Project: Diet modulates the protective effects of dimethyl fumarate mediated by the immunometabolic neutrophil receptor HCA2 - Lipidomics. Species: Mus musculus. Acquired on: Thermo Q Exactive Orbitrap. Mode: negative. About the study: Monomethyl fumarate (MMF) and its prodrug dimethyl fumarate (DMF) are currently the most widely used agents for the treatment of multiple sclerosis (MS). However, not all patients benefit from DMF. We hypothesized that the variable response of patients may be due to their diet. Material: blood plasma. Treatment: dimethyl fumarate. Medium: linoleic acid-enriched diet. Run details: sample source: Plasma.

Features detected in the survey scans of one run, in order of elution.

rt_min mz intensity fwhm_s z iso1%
16.81 1946.330 3.9e5 14 1 110
16.81 1403.591 3.6e5 22 1 63
16.81 1073.609 3.6e5 16 1 63
16.81 917.651 3.4e5 16 1 46
16.81 2014.318 3.2e5 11 1 116
16.81 914.782 3.2e5 12 1 58
16.81 985.639 3.1e5 16 1 49
16.81 876.682 2.7e5 19 1 51
16.81 1053.627 2.7e5 17 1 49
16.81 745.613 2.6e5 14 1 56
16.81 1009.682 2.6e5 16 1 58
16.81 850.667 2.6e5 22 1 82
16.81 1209.584 2.5e5 23 1 59
16.81 1145.659 2.4e5 17 1 57
16.81 1077.672 2.4e5 14 1 65
16.81 2082.301 2.4e5 14 1 127
16.81 944.670 2.2e5 16 1 56
16.81 2151.292 2.1e5 11 1 86
16.81 1213.646 2.1e5 16 1 66
16.81 711.635 2.0e5 12 1 41
16.81 903.721 2.0e5 17 1 78
16.81 1019.638 2.0e5 14 1 61
16.81 1121.613 1.8e5 20 1 77
16.81 1080.643 1.8e5 16 1 46
16.81 1277.570 1.8e5 21 1 61
16.81 1539.568 1.7e5 25 1 58
16.81 1012.657 1.6e5 17 1 55
16.81 1189.601 1.6e5 19 1 75
16.81 1010.827 1.5e5 13 1 75
16.81 1349.620 1.5e5 17 1 64
16.81 1345.558 1.5e5 17 1 56
16.81 1216.618 1.5e5 16 1 56
16.81 2218.275 1.4e5 11 - -
16.81 1148.628 1.3e5 18 1 66
16.81 959.616 1.2e5 16 - -
16.81 1284.602 1.1e5 14 1 63
16.81 2694.021 1.1e5 11 - -
16.81 958.730 1.0e5 20 1 46
16.81 2220.283 1.0e5 14 - -
16.81 1413.548 1.0e5 25 1 59
16.81 1325.574 1.0e5 20 - -
16.81 1393.565 9.8e4 17 1 54
16.81 1155.614 9.8e4 16 - -
16.81 1553.582 9.6e4 27 1 52
16.81 971.707 9.1e4 14 - -
16.81 1481.533 8.6e4 17 - -
16.81 1107.680 8.6e4 22 - -
16.81 2025.275 8.0e4 12 - -
16.81 989.650 7.9e4 11 - -
16.81 867.658 7.7e4 11 - -
16.81 1352.592 7.4e4 27 - -
16.81 1004.623 7.4e4 16 - -
16.81 1243.653 7.1e4 19 - -
16.81 1193.611 6.9e4 17 - -
16.81 2165.298 6.9e4 11 - -
16.81 1087.624 6.5e4 17 - -
16.81 725.652 6.0e4 27 - -
16.81 1936.300 5.7e4 11 - -
16.81 1488.565 5.4e4 22 - -
16.81 1072.606 5.4e4 13 - -
16.81 744.630 5.2e4 16 - -
16.81 1530.538 5.1e4 19 - -
16.81 537.526 4.5e4 24 - -
16.86 1335.602 4.9e5 19 1 62
16.86 1141.598 3.4e5 16 1 53
16.86 708.652 3.3e5 16 1 50
16.86 1027.604 2.0e5 16 1 57
16.86 1281.633 1.7e5 17 1 63
16.86 754.657 1.7e5 16 1 43
16.86 686.426 1.7e5 25 1 42
16.86 1257.588 1.2e5 16 1 61
16.86 658.394 1.2e5 34 1 49
16.86 676.397 1.1e5 31 1 43
16.86 2085.311 1.1e5 11 - -
16.86 1095.592 1.1e5 17 1 52
16.86 1163.579 9.7e4 19 - -
16.86 714.456 9.6e4 23 1 53
16.86 1039.693 9.3e4 16 - -
16.86 1125.624 7.6e4 11 - -
16.86 2287.264 7.6e4 14 - -
16.86 1231.569 7.3e4 16 - -
16.86 1291.586 7.3e4 17 - -
16.86 1299.552 7.2e4 16 - -
16.86 800.617 7.1e4 19 - -
16.86 1223.598 6.5e4 19 - -
16.86 1420.577 6.0e4 19 - -
16.86 1057.636 6.0e4 17 - -
16.86 2005.290 5.8e4 11 - -
16.86 2098.308 5.3e4 13 - -
16.86 700.478 4.6e4 30 - -
16.86 742.489 4.2e4 37 - -
16.90 682.636 7.6e5 11 1 45
16.90 888.671 4.4e5 22 1 48
16.90 728.642 3.5e5 11 1 55
16.90 1471.579 2.5e5 22 1 55
16.90 1417.610 1.3e5 25 1 68
16.90 718.613 1.1e5 8 - -
16.90 771.642 1.1e5 8 - -
16.90 1189.766 9.2e4 32 1 83
16.90 778.578 7.4e4 8 - -
